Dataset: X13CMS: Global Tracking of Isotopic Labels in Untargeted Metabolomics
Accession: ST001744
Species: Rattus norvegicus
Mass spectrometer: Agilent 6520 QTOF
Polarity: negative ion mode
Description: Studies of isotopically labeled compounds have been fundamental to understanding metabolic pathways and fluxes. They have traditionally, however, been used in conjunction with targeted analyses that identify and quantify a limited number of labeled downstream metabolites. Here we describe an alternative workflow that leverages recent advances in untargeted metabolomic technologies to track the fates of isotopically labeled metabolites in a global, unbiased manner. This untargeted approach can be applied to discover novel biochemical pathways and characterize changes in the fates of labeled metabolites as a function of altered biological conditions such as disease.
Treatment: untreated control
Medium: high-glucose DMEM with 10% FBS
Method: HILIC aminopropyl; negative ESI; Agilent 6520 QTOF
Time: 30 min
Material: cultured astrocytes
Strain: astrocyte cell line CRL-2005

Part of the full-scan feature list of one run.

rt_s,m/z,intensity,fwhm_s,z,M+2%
2441,116.959,5.6e3,60,-,-
2442,122.967,2.6e3,56,-,-
2443,323.026,1.1e4,23,1,-
2444,195.905,3.6e3,24,-,-
2445,116.928,6.9e3,24,-,-
2446,338.063,2.7e3,25,-,-
2447,351.070,3.3e3,23,-,-
2447,368.034,3.2e3,23,-,-
2448,333.088,1.0e4,22,1,-
2448,272.881,5.8e3,23,-,-
2448,254.973,2.9e3,10,-,-
2451,255.111,4.9e3,22,-,-
2452,593.148,2.5e3,25,-,-
2463,122.032,6.3e3,30,-,-
2465,187.000,2.4e3,22,-,-
2466,353.026,3.1e3,16,-,-
2467,77.039,8.7e3,30,-,-
2475,134.972,7.1e3,63,-,-
2475,100.985,6.7e3,62,-,-
2487,137.022,2.9e3,20,-,-
2487,272.880,2.3e3,16,-,-
2491,180.952,2.3e3,68,-,-
2492,214.937,6.1e3,80,-,-
2495,232.904,3.5e3,24,-,-
2496,118.951,6.3e3,76,-,-
2500,178.970,1.1e4,56,-,-
2500,79.958,3.1e3,30,-,-
2501,198.917,6.2e3,35,-,-
2501,114.932,5.3e3,30,-,-
2501,175.945,4.5e3,58,-,-
2502,336.884,4.1e3,38,-,-
2503,334.875,2.7e3,29,-,-
2504,412.878,1.0e4,22,-,-
2504,434.856,3.3e3,28,-,-
2509,254.915,5.5e3,29,-,-
2518,196.926,6.6e3,23,-,-
2520,196.894,8.6e3,23,-,-
2521,136.961,3.2e3,54,-,-
2526,352.854,2.5e3,39,-,-
2530,312.889,8.0e3,34,1,-
